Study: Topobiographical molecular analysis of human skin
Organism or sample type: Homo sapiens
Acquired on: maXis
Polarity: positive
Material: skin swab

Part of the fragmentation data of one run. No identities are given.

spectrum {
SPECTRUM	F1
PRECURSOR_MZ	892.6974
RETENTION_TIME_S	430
795.5403 | 1.00,
875.6293 | 0.47,
876.6377 | 0.44,
796.5446 | 0.25,
177.1099 | 0.23,
131.0728 | 0.15,
133.0816 | 0.15,
457.3216 | 0.14,
353.2063 | 0.13,
831.6172 | 0.11,
117.0922 | 0.11,
171.1353 | 0.11,
889.4501 | 0.11,
832.5979 | 0.10,
227.2023 | 0.10,
374.3373 | 0.10,
107.0104 | 0.09,
125.1303 | 0.09
}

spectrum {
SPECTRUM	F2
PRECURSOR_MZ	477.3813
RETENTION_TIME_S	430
468.8432 | 1.00,
469.3447 | 0.55,
471.3216 | 0.38,
469.8495 | 0.34,
471.8231 | 0.16,
221.1330 | 0.10,
362.2166 | 0.10,
370.7371 | 0.09,
161.1195 | 0.07,
429.3058 | 0.07,
177.1117 | 0.07,
254.1418 | 0.07,
285.2646 | 0.06,
133.0832 | 0.06,
460.3295 | 0.06,
265.1618 | 0.06,
276.1660 | 0.05,
470.3499 | 0.05
}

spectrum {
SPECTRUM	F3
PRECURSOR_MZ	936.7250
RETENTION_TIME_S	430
839.5680 | 1.00,
919.6552 | 0.58,
481.9169 | 0.35,
590.6165 | 0.34,
199.1522 | 0.33,
131.0682 | 0.31,
113.1318 | 0.29,
255.0967 | 0.28,
465.3335 | 0.27,
854.0348 | 0.27,
177.1087 | 0.25,
184.1250 | 0.25,
336.1527 | 0.25,
493.3226 | 0.25,
655.1193 | 0.24,
898.7388 | 0.24,
198.0119 | 0.23,
227.2045 | 0.23
}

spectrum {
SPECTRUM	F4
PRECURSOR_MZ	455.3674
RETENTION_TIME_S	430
446.8324 | 1.00,
449.3109 | 0.64,
447.3324 | 0.61,
449.8097 | 0.18,
351.1973 | 0.15,
340.2125 | 0.13,
447.8322 | 0.13,
348.7205 | 0.11,
417.3324 | 0.10,
450.3130 | 0.10,
245.2239 | 0.08,
133.0874 | 0.08,
325.2901 | 0.08,
438.3134 | 0.07,
439.3586 | 0.07,
340.7113 | 0.06,
327.7634 | 0.06,
452.2807 | 0.06
}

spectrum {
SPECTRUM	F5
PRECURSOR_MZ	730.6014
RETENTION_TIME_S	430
173.1545 | 1.00,
231.1942 | 0.63,
713.5358 | 0.34,
726.5220 | 0.29,
714.5392 | 0.26,
677.4708 | 0.23,
307.2508 | 0.21,
517.7491 | 0.19,
728.4836 | 0.19,
183.1389 | 0.19,
727.5028 | 0.19,
415.2422 | 0.18,
111.0459 | 0.17,
115.0707 | 0.17,
416.2413 | 0.17,
487.3924 | 0.17,
112.0833 | 0.16,
414.2179 | 0.16
}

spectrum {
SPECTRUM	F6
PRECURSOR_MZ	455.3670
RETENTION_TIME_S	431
446.8319 | 1.00,
449.3103 | 0.59,
447.3335 | 0.54,
449.8119 | 0.32,
447.8335 | 0.19,
351.2023 | 0.14,
438.3161 | 0.13,
340.2148 | 0.12,
450.3218 | 0.12,
348.7209 | 0.10,
438.8259 | 0.10,
177.1123 | 0.08,
417.3362 | 0.08,
325.2886 | 0.08,
133.0864 | 0.07,
230.1540 | 0.07,
340.7102 | 0.07,
221.1352 | 0.06
}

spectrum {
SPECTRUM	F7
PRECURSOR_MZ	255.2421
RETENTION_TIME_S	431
219.2093 | 1.00,
135.1163 | 0.61,
149.1317 | 0.53,
167.1426 | 0.49,
237.2211 | 0.49,
163.1488 | 0.40,
121.1025 | 0.36,
139.1124 | 0.29,
107.0864 | 0.26,
220.2177 | 0.26,
177.1630 | 0.25,
111.1188 | 0.23,
111.0815 | 0.20,
153.1272 | 0.19,
181.1560 | 0.19,
123.1170 | 0.16,
125.0966 | 0.16,
95.0849 | 0.15
}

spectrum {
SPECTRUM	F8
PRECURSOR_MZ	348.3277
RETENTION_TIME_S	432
313.2737 | 1.00,
239.2353 | 0.74,
314.2759 | 0.16,
257.2447 | 0.09,
331.2831 | 0.09,
221.2247 | 0.09,
240.2411 | 0.09,
107.0897 | 0.06,
185.0191 | 0.05,
315.2759 | 0.05,
112.0307 | 0.05,
151.1479 | 0.05,
123.1167 | 0.05,
141.1667 | 0.04,
187.1644 | 0.04,
275.2580 | 0.04,
322.6546 | 0.04,
327.1449 | 0.04
}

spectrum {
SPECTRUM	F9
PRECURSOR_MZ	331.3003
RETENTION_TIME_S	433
313.2726 | 1.00,
149.0602 | 0.83,
239.2346 | 0.34,
240.2397 | 0.28,
314.2775 | 0.25,
123.1162 | 0.21,
105.0333 | 0.19,
137.1321 | 0.17,
109.0993 | 0.14,
96.0912 | 0.10,
312.3108 | 0.10,
316.2690 | 0.09,
131.0000 | 0.09,
150.0599 | 0.09,
218.0358 | 0.09,
113.9326 | 0.09,
106.0378 | 0.08,
141.1636 | 0.08
}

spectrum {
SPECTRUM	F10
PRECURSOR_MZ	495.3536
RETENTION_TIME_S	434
177.0907 | 1.00,
237.2265 | 0.67,
493.3418 | 0.61,
493.3138 | 0.60,
105.0339 | 0.58,
219.2119 | 0.57,
283.1748 | 0.49,
191.1483 | 0.37,
456.3648 | 0.37,
288.1902 | 0.36,
298.1985 | 0.34,
355.2775 | 0.34,
103.0537 | 0.33,
211.0904 | 0.33,
400.2404 | 0.33,
475.3145 | 0.33,
121.1095 | 0.31,
301.2377 | 0.31
}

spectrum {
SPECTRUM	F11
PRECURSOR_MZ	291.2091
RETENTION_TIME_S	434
161.0603 | 1.00,
179.0692 | 0.79,
133.0650 | 0.26,
118.0439 | 0.14,
162.0631 | 0.12,
180.0727 | 0.09,
134.0694 | 0.05,
238.1519 | 0.05,
175.0695 | 0.05,
132.1563 | 0.05,
163.0585 | 0.05,
103.0537 | 0.05,
119.0437 | 0.05,
228.0776 | 0.05,
92.0250 | 0.04,
135.0726 | 0.04,
131.0456 | 0.04,
178.0627 | 0.04
}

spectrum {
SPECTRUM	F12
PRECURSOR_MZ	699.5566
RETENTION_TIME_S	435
133.0856 | 1.00,
177.1120 | 0.96,
329.3050 | 0.71,
285.2804 | 0.68,
221.1395 | 0.49,
503.3057 | 0.46,
241.2535 | 0.45,
265.1635 | 0.35,
309.1911 | 0.29,
459.2792 | 0.27,
117.0904 | 0.26,
175.0933 | 0.26,
267.1620 | 0.26,
353.2160 | 0.25,
397.2511 | 0.24,
330.3086 | 0.22,
418.2922 | 0.20,
219.1242 | 0.20
}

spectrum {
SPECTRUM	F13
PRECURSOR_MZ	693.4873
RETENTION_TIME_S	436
691.4449 | 1.00,
133.0836 | 0.83,
311.2903 | 0.80,
283.2722 | 0.78,
687.4823 | 0.78,
347.2441 | 0.65,
673.4124 | 0.65,
687.9620 | 0.63,
107.0825 | 0.57,
283.1900 | 0.50,
284.1778 | 0.50,
369.2364 | 0.50,
551.4417 | 0.50,
656.4658 | 0.50,
135.0795 | 0.48,
577.0413 | 0.48,
171.1391 | 0.46,
227.1776 | 0.46
}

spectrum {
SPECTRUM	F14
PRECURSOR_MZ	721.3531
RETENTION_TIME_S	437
177.0918 | 1.00,
105.0324 | 0.37,
178.0952 | 0.33,
339.1705 | 0.22,
365.1345 | 0.22,
718.5591 | 0.21,
717.5510 | 0.20,
337.0984 | 0.19,
429.0488 | 0.19,
161.1196 | 0.18,
177.1111 | 0.18,
378.2056 | 0.18,
379.2010 | 0.18,
380.2432 | 0.18,
407.0067 | 0.18,
717.4102 | 0.17,
102.0651 | 0.17,
137.1066 | 0.16
}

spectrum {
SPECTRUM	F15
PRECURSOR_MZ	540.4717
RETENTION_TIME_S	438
523.4202 | 1.00,
524.4268 | 0.35,
327.1977 | 0.26,
329.3053 | 0.23,
177.1115 | 0.15,
178.1183 | 0.15,
361.1588 | 0.14,
328.2064 | 0.12,
133.0858 | 0.10,
197.2259 | 0.10,
221.1372 | 0.10,
523.2935 | 0.10,
309.1831 | 0.10,
508.0116 | 0.09,
247.9458 | 0.09,
287.3032 | 0.09,
538.3311 | 0.09,
153.1698 | 0.08
}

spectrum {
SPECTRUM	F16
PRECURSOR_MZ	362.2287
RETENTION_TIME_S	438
250.0852 | 1.00,
232.0765 | 0.77,
163.0739 | 0.66,
204.0803 | 0.33,
203.0735 | 0.29,
105.0332 | 0.26,
177.0697 | 0.17,
233.0777 | 0.16,
251.0885 | 0.12,
151.0988 | 0.11,
164.0772 | 0.09,
176.0623 | 0.09,
202.0633 | 0.09,
252.0954 | 0.08,
104.0479 | 0.08,
205.0828 | 0.07,
178.0741 | 0.06,
347.3136 | 0.05
}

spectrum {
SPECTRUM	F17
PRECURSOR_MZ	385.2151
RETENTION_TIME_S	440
383.2769 | 1.00,
272.0687 | 0.75,
120.0671 | 0.44,
102.0570 | 0.12,
273.0747 | 0.12,
252.0007 | 0.11,
303.0450 | 0.11,
331.2932 | 0.11,
366.3955 | 0.11,
228.0777 | 0.10,
282.9925 | 0.10,
364.3282 | 0.10,
383.2108 | 0.10,
286.0375 | 0.10,
355.1811 | 0.10,
368.3879 | 0.10,
91.0586 | 0.09,
253.0938 | 0.09
}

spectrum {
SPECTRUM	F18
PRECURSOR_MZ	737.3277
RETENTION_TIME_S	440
250.0876 | 1.00,
232.0758 | 0.79,
362.2108 | 0.32,
379.2380 | 0.22,
233.0780 | 0.21,
735.4973 | 0.18,
251.0896 | 0.18,
204.0777 | 0.17,
379.2865 | 0.15,
384.1885 | 0.11,
378.1332 | 0.10,
311.2914 | 0.09,
733.4153 | 0.08,
733.5715 | 0.08,
222.0902 | 0.07,
376.3206 | 0.07,
440.7823 | 0.07,
502.1360 | 0.07
}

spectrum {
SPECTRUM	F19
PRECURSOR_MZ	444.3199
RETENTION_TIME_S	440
347.3148 | 1.00,
348.3177 | 0.31,
151.0952 | 0.19,
427.3207 | 0.13,
349.3131 | 0.10,
133.0853 | 0.07,
144.0744 | 0.06,
424.3726 | 0.06,
347.3753 | 0.05,
111.1192 | 0.05,
269.2027 | 0.05,
286.2460 | 0.05,
127.1489 | 0.05,
152.1040 | 0.05,
159.0919 | 0.05,
162.9163 | 0.05,
257.2542 | 0.05,
285.2758 | 0.05
}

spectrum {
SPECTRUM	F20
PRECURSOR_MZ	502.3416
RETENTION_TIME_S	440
141.1138 | 1.00,
112.0864 | 0.38,
177.0897 | 0.32,
142.1171 | 0.18,
465.2245 | 0.15,
482.4103 | 0.13,
178.0976 | 0.12,
313.2742 | 0.12,
315.1843 | 0.12,
161.0993 | 0.11,
232.0806 | 0.11,
271.8565 | 0.10,
289.2103 | 0.09,
241.0599 | 0.09,
286.1787 | 0.09,
468.3399 | 0.09,
500.5601 | 0.09,
109.0998 | 0.09
}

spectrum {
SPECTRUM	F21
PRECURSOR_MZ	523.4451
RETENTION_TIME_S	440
521.2145 | 1.00,
327.2033 | 0.15,
133.0864 | 0.13,
177.1127 | 0.10,
285.2791 | 0.09,
283.2634 | 0.06,
329.3057 | 0.05,
134.0877 | 0.04,
221.1411 | 0.04,
265.1645 | 0.04,
521.3412 | 0.04,
197.2281 | 0.04,
283.1751 | 0.04,
111.1129 | 0.04,
135.0457 | 0.03,
263.2411 | 0.03,
286.2874 | 0.03,
239.1479 | 0.03
}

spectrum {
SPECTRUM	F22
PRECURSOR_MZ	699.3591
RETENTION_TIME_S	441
177.0909 | 1.00,
377.1963 | 0.64,
105.0335 | 0.46,
378.1993 | 0.23,
178.0948 | 0.20,
577.2974 | 0.16,
401.2195 | 0.11,
578.2998 | 0.10,
123.0476 | 0.08,
505.2470 | 0.08,
111.0428 | 0.07,
166.0936 | 0.05,
312.2911 | 0.05,
227.2017 | 0.05,
299.2878 | 0.05,
682.5075 | 0.05,
175.0957 | 0.05,
476.3336 | 0.05
}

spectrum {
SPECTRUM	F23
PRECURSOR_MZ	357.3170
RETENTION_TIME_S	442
163.0755 | 1.00,
265.2512 | 0.51,
339.2904 | 0.44,
247.2413 | 0.34,
105.0339 | 0.28,
248.2452 | 0.21,
137.1315 | 0.15,
266.2544 | 0.14,
340.2927 | 0.13,
177.1644 | 0.13,
355.2819 | 0.13,
121.1002 | 0.13,
333.3003 | 0.12,
163.1499 | 0.11,
284.2716 | 0.10,
110.1072 | 0.08,
139.1207 | 0.08,
150.1433 | 0.08
}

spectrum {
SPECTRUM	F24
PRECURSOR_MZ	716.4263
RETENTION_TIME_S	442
177.0913 | 1.00,
377.1971 | 0.37,
105.0337 | 0.23,
178.0935 | 0.12,
378.1989 | 0.11,
577.3007 | 0.11,
505.2467 | 0.09,
111.0438 | 0.07,
578.2979 | 0.06,
123.0428 | 0.06,
699.3415 | 0.05,
523.2549 | 0.04,
106.0370 | 0.03,
183.1055 | 0.03,
311.2876 | 0.02,
147.0824 | 0.02,
201.0930 | 0.02,
524.2573 | 0.02
}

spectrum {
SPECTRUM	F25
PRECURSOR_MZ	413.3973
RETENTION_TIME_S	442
395.3671 | 1.00,
177.0919 | 0.55,
159.1184 | 0.41,
350.2216 | 0.34,
396.3649 | 0.32,
382.2852 | 0.31,
95.0824 | 0.28,
274.0409 | 0.28,
113.1340 | 0.27,
237.1557 | 0.27,
105.0340 | 0.26,
109.0998 | 0.26,
317.1748 | 0.26,
175.1431 | 0.25,
196.1301 | 0.25,
207.2295 | 0.25,
228.0624 | 0.25,
247.2482 | 0.25
}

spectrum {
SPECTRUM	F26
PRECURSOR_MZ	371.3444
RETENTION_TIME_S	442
369.2977 | 1.00,
310.3094 | 0.36,
265.2532 | 0.29,
311.3149 | 0.18,
339.2882 | 0.13,
369.3770 | 0.11,
312.3249 | 0.11,
247.2407 | 0.11,
255.1826 | 0.08,
106.0501 | 0.08,
149.1367 | 0.07,
191.1236 | 0.07,
312.0755 | 0.07,
177.0934 | 0.06,
195.1659 | 0.06,
310.3506 | 0.06,
169.1929 | 0.06,
181.1534 | 0.06
}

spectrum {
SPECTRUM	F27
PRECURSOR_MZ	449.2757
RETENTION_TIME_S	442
435.3680 | 1.00,
239.1493 | 0.30,
133.0867 | 0.17,
285.2789 | 0.09,
436.3717 | 0.09,
177.1134 | 0.09,
369.2980 | 0.07,
347.3117 | 0.03,
391.3405 | 0.03,
221.1385 | 0.03,
197.2244 | 0.02,
370.2990 | 0.02,
329.3058 | 0.02,
241.2531 | 0.02,
195.1230 | 0.02,
141.1629 | 0.02,
128.9894 | 0.01,
190.0395 | 0.01
}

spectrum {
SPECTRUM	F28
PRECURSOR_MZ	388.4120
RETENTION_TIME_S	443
195.1231 | 1.00,
133.0852 | 0.99,
251.0457 | 0.59,
149.0261 | 0.43,
177.1148 | 0.40,
151.0957 | 0.39,
241.2549 | 0.33,
91.0491 | 0.26,
157.0442 | 0.26,
127.1525 | 0.25,
178.1236 | 0.25,
131.0682 | 0.24,
333.2755 | 0.23,
347.3068 | 0.23,
203.1676 | 0.22,
232.1003 | 0.22,
329.3069 | 0.22,
94.0384 | 0.21
}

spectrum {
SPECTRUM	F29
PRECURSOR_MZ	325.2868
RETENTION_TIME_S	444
285.2789 | 1.00,
267.2735 | 0.24,
286.2835 | 0.21,
303.2911 | 0.14,
108.0908 | 0.10,
117.0692 | 0.09,
135.1164 | 0.09,
137.1345 | 0.09,
233.9030 | 0.09,
109.0977 | 0.09,
165.1677 | 0.09,
240.0978 | 0.09,
191.1840 | 0.08,
263.2454 | 0.08,
163.0787 | 0.08,
174.9957 | 0.08,
177.0982 | 0.08,
201.1859 | 0.08
}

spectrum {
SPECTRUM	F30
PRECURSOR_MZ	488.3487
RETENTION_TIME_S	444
391.3426 | 1.00,
392.3466 | 0.23,
445.1755 | 0.13,
195.1235 | 0.10,
189.1169 | 0.08,
408.3640 | 0.06,
228.1284 | 0.05,
263.2400 | 0.05,
178.1156 | 0.05,
409.3225 | 0.05,
123.0441 | 0.05,
179.1067 | 0.05,
189.0430 | 0.05,
197.2321 | 0.05,
345.7007 | 0.05,
240.0978 | 0.05,
119.0869 | 0.05,
408.2991 | 0.05
}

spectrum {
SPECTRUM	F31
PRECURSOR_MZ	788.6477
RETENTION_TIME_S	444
173.1500 | 1.00,
231.1908 | 0.68,
772.5749 | 0.57,
311.2965 | 0.56,
777.4783 | 0.52,
771.5892 | 0.44,
125.0970 | 0.43,
551.2825 | 0.40,
785.9812 | 0.40,
134.1061 | 0.38,
268.1649 | 0.38,
349.2523 | 0.37,
423.3272 | 0.37,
630.3119 | 0.37,
117.0562 | 0.35,
121.1045 | 0.35,
131.0068 | 0.35,
133.0858 | 0.33
}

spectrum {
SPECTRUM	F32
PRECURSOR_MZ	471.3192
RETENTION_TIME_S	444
391.3431 | 1.00,
195.1232 | 0.29,
392.3468 | 0.28,
409.1964 | 0.11,
151.0951 | 0.10,
437.3495 | 0.09,
456.3361 | 0.08,
277.1432 | 0.08,
141.1632 | 0.08,
127.1153 | 0.07,
303.2201 | 0.07,
337.1875 | 0.07,
386.8897 | 0.07,
133.0846 | 0.06,
369.2208 | 0.06,
132.0968 | 0.06,
231.1049 | 0.06,
241.1957 | 0.06
}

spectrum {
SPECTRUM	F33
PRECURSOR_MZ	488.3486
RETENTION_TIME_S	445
391.3416 | 1.00,
392.3470 | 0.24,
408.3719 | 0.15,
133.0852 | 0.07,
299.2619 | 0.05,
393.3553 | 0.05,
162.1534 | 0.05,
177.1129 | 0.05,
213.1230 | 0.04,
149.1367 | 0.04,
199.1243 | 0.04,
469.3561 | 0.04,
257.0663 | 0.04,
409.1461 | 0.04,
409.3599 | 0.04,
163.1143 | 0.04,
285.2043 | 0.04,
391.1996 | 0.04
}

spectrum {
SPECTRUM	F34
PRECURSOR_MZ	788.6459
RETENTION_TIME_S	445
173.1533 | 1.00,
231.1945 | 0.49,
232.1985 | 0.48,
289.2356 | 0.31,
115.1096 | 0.30,
771.5771 | 0.30,
778.0090 | 0.27,
786.5411 | 0.26,
772.5690 | 0.22,
786.9993 | 0.22,
289.2070 | 0.21,
99.0843 | 0.20,
174.1657 | 0.20,
199.1271 | 0.20,
207.1401 | 0.20,
459.3568 | 0.19,
135.1188 | 0.18,
147.1211 | 0.18
}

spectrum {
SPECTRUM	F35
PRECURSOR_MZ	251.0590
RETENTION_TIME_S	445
153.0665 | 1.00,
113.0621 | 0.91,
223.1442 | 0.70,
131.0046 | 0.64,
138.0534 | 0.64,
157.0049 | 0.64,
152.0616 | 0.61,
231.2108 | 0.61,
177.1671 | 0.58,
234.9350 | 0.58,
233.0247 | 0.55,
169.0634 | 0.42
}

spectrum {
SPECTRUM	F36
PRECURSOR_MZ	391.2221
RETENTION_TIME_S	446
251.0473 | 1.00,
252.0515 | 0.17,
295.2618 | 0.10,
388.3927 | 0.09,
233.0384 | 0.06,
152.0617 | 0.06,
175.0100 | 0.06,
389.3983 | 0.05,
153.0697 | 0.04,
149.0208 | 0.04,
341.0911 | 0.03,
195.1245 | 0.03,
389.2554 | 0.03,
98.9854 | 0.03,
285.1740 | 0.03,
296.2656 | 0.03,
121.0301 | 0.03,
193.0165 | 0.03
}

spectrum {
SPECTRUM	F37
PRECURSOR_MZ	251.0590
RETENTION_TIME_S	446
233.0331 | 1.00,
152.0615 | 0.80,
115.9640 | 0.63,
195.0270 | 0.63,
95.0475 | 0.60,
167.0198 | 0.57,
195.1687 | 0.57,
179.0562 | 0.54
}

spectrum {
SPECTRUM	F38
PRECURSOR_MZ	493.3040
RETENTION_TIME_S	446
413.3227 | 1.00,
414.3293 | 0.26,
339.2877 | 0.13,
141.1140 | 0.10,
130.9636 | 0.10,
183.1739 | 0.10,
392.3505 | 0.10,
415.3355 | 0.10,
123.1147 | 0.09,
219.2058 | 0.09,
98.0618 | 0.09,
134.9570 | 0.09,
250.1358 | 0.09,
359.2383 | 0.09,
439.3310 | 0.09,
456.4594 | 0.09,
457.3561 | 0.09,
125.0948 | 0.09
}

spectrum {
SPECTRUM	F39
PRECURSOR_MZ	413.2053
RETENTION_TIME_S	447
273.0289 | 1.00,
177.0914 | 0.45,
274.0324 | 0.21,
295.2689 | 0.19,
411.3597 | 0.16,
269.2274 | 0.15,
104.0693 | 0.14,
107.0845 | 0.13,
117.0735 | 0.13,
125.0592 | 0.13,
187.0284 | 0.13,
224.1342 | 0.13,
274.2318 | 0.13,
282.0301 | 0.13,
355.0789 | 0.13,
411.3251 | 0.13,
102.0490 | 0.12,
273.1760 | 0.12
}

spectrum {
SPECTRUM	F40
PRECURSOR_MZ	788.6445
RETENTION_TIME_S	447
289.2386 | 1.00,
771.5767 | 0.98,
772.5889 | 0.91,
173.1575 | 0.77,
311.2959 | 0.75,
175.1300 | 0.70,
231.1939 | 0.65,
371.1642 | 0.51,
177.1141 | 0.47,
602.2794 | 0.46,
752.4795 | 0.46,
364.2941 | 0.42,
625.7731 | 0.42,
214.1197 | 0.40,
392.2383 | 0.40,
470.2954 | 0.40,
118.0997 | 0.39,
399.2665 | 0.39
}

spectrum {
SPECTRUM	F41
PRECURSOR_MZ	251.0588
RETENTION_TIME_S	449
152.0611 | 1.00,
247.8708 | 0.46,
249.1841 | 0.41,
173.0342 | 0.39,
187.0312 | 0.36,
135.1119 | 0.34,
137.1323 | 0.34,
226.8901 | 0.32,
153.0641 | 0.29,
168.0530 | 0.29,
233.2241 | 0.27,
249.1558 | 0.25
}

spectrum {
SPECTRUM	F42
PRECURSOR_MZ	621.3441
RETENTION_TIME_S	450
177.0887 | 1.00,
619.3000 | 0.94,
309.2771 | 0.88,
290.9375 | 0.84,
114.9770 | 0.81,
233.0722 | 0.81,
253.1067 | 0.78,
177.1327 | 0.75,
179.0962 | 0.75,
400.6942 | 0.75,
433.3261 | 0.75,
619.3792 | 0.75,
211.1338 | 0.72,
178.0944 | 0.69,
218.2004 | 0.69,
289.9481 | 0.69,
313.2674 | 0.69,
322.1621 | 0.69
}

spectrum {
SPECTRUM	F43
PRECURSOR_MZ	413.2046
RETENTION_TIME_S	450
273.0279 | 1.00,
411.3614 | 0.30,
274.0320 | 0.27,
394.4023 | 0.20,
177.0938 | 0.19,
109.0999 | 0.16,
253.0517 | 0.15,
393.3525 | 0.15,
149.0276 | 0.13,
191.1841 | 0.13,
133.0905 | 0.12,
265.1717 | 0.12,
277.0806 | 0.12,
318.3018 | 0.12,
252.0516 | 0.11,
393.3082 | 0.11,
177.1235 | 0.11,
199.1664 | 0.11
}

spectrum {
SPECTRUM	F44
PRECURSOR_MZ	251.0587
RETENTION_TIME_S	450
152.0629 | 1.00,
115.0538 | 0.42,
157.0149 | 0.34,
234.2287 | 0.34,
94.0423 | 0.33,
154.0717 | 0.33,
233.0340 | 0.31,
233.2273 | 0.28,
153.0681 | 0.22
}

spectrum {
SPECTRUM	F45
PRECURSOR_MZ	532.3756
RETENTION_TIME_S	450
435.3672 | 1.00,
452.3953 | 0.42,
309.2788 | 0.36,
436.3713 | 0.34,
141.1135 | 0.29,
453.3930 | 0.21,
239.1469 | 0.11,
310.2841 | 0.10,
112.0856 | 0.09,
513.3781 | 0.09,
199.0991 | 0.08,
101.0593 | 0.07,
240.1565 | 0.07,
254.1357 | 0.07,
135.1165 | 0.06,
304.1815 | 0.06,
113.0896 | 0.06,
177.1671 | 0.06
}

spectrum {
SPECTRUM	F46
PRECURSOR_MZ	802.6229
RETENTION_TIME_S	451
413.1854 | 1.00,
283.2614 | 0.71,
251.0453 | 0.50,
414.1922 | 0.42,
284.2656 | 0.22,
273.0282 | 0.13,
252.0492 | 0.12,
413.2715 | 0.12,
800.0629 | 0.09,
392.2004 | 0.09,
786.5576 | 0.08,
559.2997 | 0.08,
161.1045 | 0.08,
411.3637 | 0.08,
800.5657 | 0.07,
142.9408 | 0.07,
488.3383 | 0.07,
267.1795 | 0.07
}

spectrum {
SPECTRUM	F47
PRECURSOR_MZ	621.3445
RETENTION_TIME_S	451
618.2920 | 1.00,
309.2827 | 0.68,
619.2932 | 0.52,
283.2737 | 0.45,
297.1935 | 0.45,
357.1238 | 0.45,
411.3503 | 0.45,
607.4040 | 0.45,
329.9607 | 0.43,
500.7473 | 0.43,
293.1697 | 0.41,
377.1907 | 0.41,
455.3305 | 0.41,
614.9486 | 0.41,
127.9911 | 0.39,
177.0896 | 0.39,
178.0958 | 0.39,
201.1184 | 0.39
}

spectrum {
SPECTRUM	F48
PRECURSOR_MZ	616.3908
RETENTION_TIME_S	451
377.1966 | 1.00,
177.0920 | 0.47,
105.0341 | 0.28,
599.3323 | 0.19,
477.2993 | 0.13,
379.2070 | 0.13,
548.2948 | 0.12,
378.1989 | 0.11,
228.1316 | 0.10,
328.1922 | 0.10,
428.2340 | 0.10,
129.0514 | 0.10,
304.1399 | 0.10,
141.1140 | 0.09,
355.1765 | 0.09,
313.2814 | 0.09,
575.4320 | 0.09,
415.1575 | 0.08
}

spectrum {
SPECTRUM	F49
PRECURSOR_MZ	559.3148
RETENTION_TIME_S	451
309.2808 | 1.00,
480.4283 | 0.74,
301.7209 | 0.69,
131.0683 | 0.64,
399.2903 | 0.62,
109.0977 | 0.56,
199.1214 | 0.56,
364.2750 | 0.56,
549.9110 | 0.56,
141.9346 | 0.54,
225.1503 | 0.54,
228.9730 | 0.54,
256.1616 | 0.54,
379.2668 | 0.54,
525.4194 | 0.54,
175.0168 | 0.51,
177.1114 | 0.51,
255.1317 | 0.51
}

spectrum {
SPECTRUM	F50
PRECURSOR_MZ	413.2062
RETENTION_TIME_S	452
273.0294 | 1.00,
411.3621 | 0.60,
177.0879 | 0.39,
394.4012 | 0.37,
393.3484 | 0.25,
377.3771 | 0.22,
187.1317 | 0.17,
254.0573 | 0.16,
366.2471 | 0.16,
141.0809 | 0.15,
91.0548 | 0.14,
147.1186 | 0.14,
252.0412 | 0.14,
93.0730 | 0.13,
133.0993 | 0.13,
177.1405 | 0.13,
178.0891 | 0.13,
187.0284 | 0.13
}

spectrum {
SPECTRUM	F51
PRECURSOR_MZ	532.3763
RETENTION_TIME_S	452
435.3679 | 1.00,
309.2778 | 0.41,
452.3928 | 0.30,
436.3690 | 0.22,
239.1462 | 0.21,
141.1150 | 0.12,
453.3987 | 0.10,
310.2827 | 0.09,
133.0869 | 0.07,
525.3673 | 0.07,
243.1449 | 0.06,
524.8636 | 0.06,
529.3528 | 0.05,
530.3564 | 0.05,
197.2284 | 0.05,
265.2460 | 0.05,
350.7016 | 0.04,
437.3735 | 0.04
}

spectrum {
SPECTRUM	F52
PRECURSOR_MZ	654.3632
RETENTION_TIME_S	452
637.3035 | 1.00,
638.3046 | 0.39,
337.0228 | 0.29,
338.0250 | 0.23,
457.3540 | 0.20,
177.1061 | 0.12,
394.0875 | 0.12,
393.0818 | 0.12,
634.4166 | 0.12,
337.0989 | 0.11,
163.0120 | 0.10,
147.1157 | 0.10,
581.2435 | 0.09,
582.2308 | 0.09,
651.4490 | 0.09,
188.1039 | 0.08,
239.0484 | 0.08,
261.1086 | 0.08
}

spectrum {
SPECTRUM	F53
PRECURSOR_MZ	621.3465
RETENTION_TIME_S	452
97.0662 | 1.00,
307.1985 | 0.56,
417.1917 | 0.56,
607.4133 | 0.56,
105.0373 | 0.54,
117.0885 | 0.52,
124.0474 | 0.52,
129.0729 | 0.52,
336.1855 | 0.52,
427.3784 | 0.52,
618.3015 | 0.52,
241.0661 | 0.50,
353.2305 | 0.50,
141.1139 | 0.48,
253.1824 | 0.48,
283.2612 | 0.48,
407.2312 | 0.48,
109.1413 | 0.46
}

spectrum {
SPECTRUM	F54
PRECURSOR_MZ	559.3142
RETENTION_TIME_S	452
479.3928 | 1.00,
327.1986 | 0.91,
283.1730 | 0.78,
372.2219 | 0.67,
222.1443 | 0.59,
539.3974 | 0.59,
480.4034 | 0.54,
456.3403 | 0.52,
141.1162 | 0.50,
299.1741 | 0.48,
380.8869 | 0.48,
557.3536 | 0.48,
156.0820 | 0.46,
191.1070 | 0.46,
276.8322 | 0.46,
349.2807 | 0.46,
423.3189 | 0.46,
289.1649 | 0.44
}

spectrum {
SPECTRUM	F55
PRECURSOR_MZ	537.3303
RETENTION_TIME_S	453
457.3502 | 1.00,
458.3522 | 0.37,
232.1336 | 0.14,
177.1246 | 0.09,
105.0655 | 0.09,
309.2765 | 0.09,
95.0862 | 0.08,
451.1102 | 0.08,
481.2624 | 0.08,
501.3521 | 0.08,
406.2448 | 0.07,
123.1191 | 0.07,
513.3084 | 0.07,
181.0837 | 0.07,
245.9305 | 0.07,
283.1764 | 0.07,
421.2639 | 0.06,
438.3668 | 0.06
}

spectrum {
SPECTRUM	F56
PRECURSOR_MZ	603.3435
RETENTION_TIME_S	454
601.3838 | 1.00,
142.9385 | 0.84,
483.3597 | 0.81,
365.1356 | 0.63,
524.4443 | 0.59,
523.3648 | 0.53,
265.1074 | 0.48,
484.3734 | 0.42,
327.2346 | 0.39,
379.1235 | 0.39,
167.1046 | 0.38,
441.3210 | 0.38,
499.3657 | 0.38,
166.0935 | 0.36,
239.1499 | 0.36,
105.0349 | 0.34,
152.0350 | 0.34,
321.2311 | 0.34
}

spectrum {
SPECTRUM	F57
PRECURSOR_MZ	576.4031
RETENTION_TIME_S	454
496.4199 | 1.00,
479.3963 | 0.84,
497.4240 | 0.38,
480.3994 | 0.17,
498.4270 | 0.13,
329.3059 | 0.11,
309.2896 | 0.10,
221.1439 | 0.09,
341.2679 | 0.08,
127.0749 | 0.08,
192.9971 | 0.08,
324.2456 | 0.08,
129.0616 | 0.07,
413.3322 | 0.07,
573.3792 | 0.07,
202.1600 | 0.07,
574.3958 | 0.07,
336.2548 | 0.07
}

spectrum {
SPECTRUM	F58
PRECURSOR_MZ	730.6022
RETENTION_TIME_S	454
713.5413 | 1.00,
337.1068 | 0.87,
338.1105 | 0.68,
633.4465 | 0.58,
133.0867 | 0.51,
311.2946 | 0.49,
725.0024 | 0.46,
697.4589 | 0.45,
715.5654 | 0.41,
728.4973 | 0.38,
275.1577 | 0.37,
711.7977 | 0.37,
383.2468 | 0.35,
252.1648 | 0.34,
272.1680 | 0.34,
295.1882 | 0.34,
669.5046 | 0.34,
225.1593 | 0.32
}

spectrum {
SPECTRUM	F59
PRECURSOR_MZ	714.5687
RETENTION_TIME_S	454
177.0909 | 1.00,
377.1964 | 0.38,
105.0334 | 0.33,
283.2642 | 0.27,
711.4971 | 0.18,
378.1984 | 0.16,
577.3014 | 0.15,
284.2693 | 0.14,
133.0848 | 0.13,
712.0073 | 0.12,
712.5028 | 0.11,
703.4914 | 0.11,
677.4474 | 0.10,
578.3026 | 0.10,
703.9913 | 0.10,
101.0632 | 0.09,
178.0950 | 0.09,
309.1880 | 0.09
}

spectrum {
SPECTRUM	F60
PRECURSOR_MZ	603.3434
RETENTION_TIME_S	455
523.4211 | 1.00,
524.4557 | 0.88,
142.9354 | 0.72,
484.3672 | 0.65,
483.3636 | 0.63,
285.2780 | 0.56,
117.0907 | 0.49,
239.0862 | 0.49,
329.2120 | 0.49,
116.0838 | 0.46,
499.3596 | 0.44,
166.1268 | 0.41,
365.1385 | 0.40,
240.0885 | 0.37,
287.1469 | 0.37,
474.7207 | 0.35,
523.3647 | 0.35,
524.3606 | 0.35
}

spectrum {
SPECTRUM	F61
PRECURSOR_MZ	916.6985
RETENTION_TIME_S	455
309.2771 | 1.00,
789.9895 | 0.65,
565.9596 | 0.39,
677.9773 | 0.37,
321.9260 | 0.30,
310.2816 | 0.28,
675.9830 | 0.21,
453.9527 | 0.20,
319.9362 | 0.18,
236.9637 | 0.12,
472.9420 | 0.11,
545.9493 | 0.11,
339.9420 | 0.10,
433.9408 | 0.10,
247.9295 | 0.10,
431.9435 | 0.10,
451.9500 | 0.10,
341.9291 | 0.09
}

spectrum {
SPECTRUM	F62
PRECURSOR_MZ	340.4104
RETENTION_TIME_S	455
338.1104 | 1.00,
163.0736 | 0.81,
181.1239 | 0.34,
143.1095 | 0.30,
287.6840 | 0.30,
153.1008 | 0.27,
215.1799 | 0.25,
91.0529 | 0.22,
247.2407 | 0.22,
269.0903 | 0.22,
105.0333 | 0.21,
164.0780 | 0.21,
183.1739 | 0.21,
201.0788 | 0.21,
205.1162 | 0.21,
295.1779 | 0.21,
279.2292 | 0.20,
255.2738 | 0.17
}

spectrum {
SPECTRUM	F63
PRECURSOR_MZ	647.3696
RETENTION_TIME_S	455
527.3935 | 1.00,
528.3916 | 0.59,
142.9390 | 0.28,
420.7907 | 0.28,
502.8088 | 0.27,
352.3044 | 0.25,
623.4673 | 0.25,
645.4284 | 0.25,
257.2574 | 0.24,
454.9229 | 0.24,
577.7144 | 0.24,
644.9156 | 0.24,
645.3779 | 0.24,
141.0903 | 0.23,
297.2412 | 0.23,
171.1015 | 0.22,
232.1276 | 0.22,
283.2466 | 0.22
}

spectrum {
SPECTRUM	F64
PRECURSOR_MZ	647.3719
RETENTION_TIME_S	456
527.3934 | 1.00,
528.3962 | 0.43,
337.1053 | 0.40,
645.4521 | 0.33,
543.3862 | 0.22,
644.5183 | 0.22,
239.0838 | 0.22,
287.1467 | 0.22,
221.0817 | 0.20,
254.1417 | 0.20,
559.2936 | 0.20,
265.1021 | 0.19,
567.3876 | 0.19,
195.0583 | 0.17,
637.4579 | 0.17,
636.9415 | 0.17,
645.3989 | 0.16,
107.0042 | 0.16
}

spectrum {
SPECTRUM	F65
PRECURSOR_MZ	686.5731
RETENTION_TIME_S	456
589.4260 | 1.00,
669.5126 | 0.78,
590.4320 | 0.35,
221.1421 | 0.29,
680.9796 | 0.27,
681.4830 | 0.27,
289.1797 | 0.22,
571.4135 | 0.22,
672.5266 | 0.22,
322.1259 | 0.21,
670.5214 | 0.21,
265.1034 | 0.20,
684.4958 | 0.20,
212.1284 | 0.20,
381.0924 | 0.20,
364.2900 | 0.19,
300.3019 | 0.17,
134.0991 | 0.17
}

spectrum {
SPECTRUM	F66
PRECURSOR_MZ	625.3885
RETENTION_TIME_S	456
545.4009 | 1.00,
546.4048 | 0.34,
283.2624 | 0.21,
542.4508 | 0.06,
610.4582 | 0.05,
277.2159 | 0.05,
284.2663 | 0.05,
622.3269 | 0.05,
541.4417 | 0.04,
177.1085 | 0.04,
133.0869 | 0.04,
547.4003 | 0.04,
327.2884 | 0.04,
412.3648 | 0.04,
609.4564 | 0.04,
548.4105 | 0.04,
622.2899 | 0.04,
295.2359 | 0.03
}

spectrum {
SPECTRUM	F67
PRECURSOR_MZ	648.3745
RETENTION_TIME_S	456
527.3909 | 1.00,
528.3958 | 0.32,
347.2509 | 0.26,
239.0872 | 0.25,
283.1139 | 0.21,
645.4597 | 0.18,
567.3917 | 0.17,
637.4551 | 0.16,
142.9381 | 0.15,
265.1031 | 0.14,
243.1199 | 0.14,
287.1466 | 0.14,
237.0750 | 0.13,
543.3890 | 0.13,
357.3413 | 0.12,
372.2399 | 0.12,
529.3998 | 0.11,
645.9572 | 0.11
}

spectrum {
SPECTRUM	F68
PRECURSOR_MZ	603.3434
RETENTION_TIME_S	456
523.4210 | 1.00,
483.3593 | 0.28,
441.3248 | 0.25,
469.3457 | 0.21,
149.1317 | 0.20,
524.4305 | 0.20,
411.3607 | 0.20,
329.2985 | 0.18,
524.3647 | 0.18,
525.4398 | 0.18,
214.1108 | 0.17,
295.6870 | 0.17,
133.0811 | 0.16,
328.7539 | 0.16,
301.0856 | 0.15,
310.1570 | 0.15,
593.3589 | 0.15,
285.2766 | 0.14
}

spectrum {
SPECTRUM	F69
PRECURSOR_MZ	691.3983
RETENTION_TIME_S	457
571.4178 | 1.00,
572.4224 | 0.26,
413.2933 | 0.22,
309.2787 | 0.18,
265.1026 | 0.14,
590.4317 | 0.14,
591.4349 | 0.12,
239.0891 | 0.12,
391.2766 | 0.11,
142.9393 | 0.11,
589.4305 | 0.11,
414.3080 | 0.08,
309.1325 | 0.08,
689.4404 | 0.08,
168.1083 | 0.07,
424.3093 | 0.07,
347.2511 | 0.07,
686.0487 | 0.07
}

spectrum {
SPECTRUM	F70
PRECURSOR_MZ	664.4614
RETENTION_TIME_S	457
584.4714 | 1.00,
585.4730 | 0.38,
567.4449 | 0.29,
568.4515 | 0.18,
589.4285 | 0.14,
133.0840 | 0.08,
177.1124 | 0.08,
199.1325 | 0.08,
586.4820 | 0.08,
197.2237 | 0.07,
219.0673 | 0.07,
661.2873 | 0.07,
470.7781 | 0.06,
569.4713 | 0.06,
141.1115 | 0.06,
339.7233 | 0.06,
371.2235 | 0.06,
341.7638 | 0.06
}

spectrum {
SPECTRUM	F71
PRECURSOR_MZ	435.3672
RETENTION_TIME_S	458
399.3245 | 1.00,
371.3299 | 0.44,
353.3192 | 0.36,
381.3100 | 0.32,
400.3300 | 0.24,
433.3372 | 0.21,
372.3328 | 0.18,
417.3357 | 0.18,
401.3304 | 0.15,
159.1188 | 0.12,
147.1170 | 0.11,
313.1689 | 0.10,
354.1951 | 0.10,
372.2051 | 0.10,
119.0856 | 0.09,
145.1015 | 0.09,
299.2939 | 0.09,
239.1813 | 0.09
}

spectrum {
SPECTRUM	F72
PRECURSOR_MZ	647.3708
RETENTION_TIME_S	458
527.3939 | 1.00,
567.4392 | 0.80,
602.4144 | 0.70,
568.4514 | 0.66,
645.4672 | 0.66,
607.4218 | 0.63,
625.4406 | 0.57,
636.9457 | 0.55,
142.9387 | 0.54,
611.4111 | 0.52,
250.1131 | 0.38,
528.3920 | 0.34,
603.4279 | 0.34,
645.4276 | 0.34,
310.1584 | 0.31,
319.2213 | 0.31,
309.1856 | 0.30,
142.0078 | 0.29
}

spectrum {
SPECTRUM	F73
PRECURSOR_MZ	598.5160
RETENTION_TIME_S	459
581.4611 | 1.00,
301.2111 | 0.23,
133.0848 | 0.22,
595.3879 | 0.20,
582.4749 | 0.19,
265.1665 | 0.16,
177.1151 | 0.15,
371.2411 | 0.14,
343.3123 | 0.14,
177.0940 | 0.12,
278.1934 | 0.12,
596.3823 | 0.12,
595.3149 | 0.11,
273.1758 | 0.10,
592.9208 | 0.10,
129.0616 | 0.10,
407.2792 | 0.10,
283.1673 | 0.09
}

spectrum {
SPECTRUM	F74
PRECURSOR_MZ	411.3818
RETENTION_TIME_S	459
251.0474 | 1.00,
273.0303 | 0.63,
239.1238 | 0.51,
178.0923 | 0.40,
369.2387 | 0.25,
409.2538 | 0.22,
95.0851 | 0.21,
201.1191 | 0.20,
238.1639 | 0.19,
291.0388 | 0.19,
107.0870 | 0.18,
111.1150 | 0.18,
123.0463 | 0.18,
177.1206 | 0.18,
97.1073 | 0.17,
184.9243 | 0.17,
252.0527 | 0.17,
328.1595 | 0.17
}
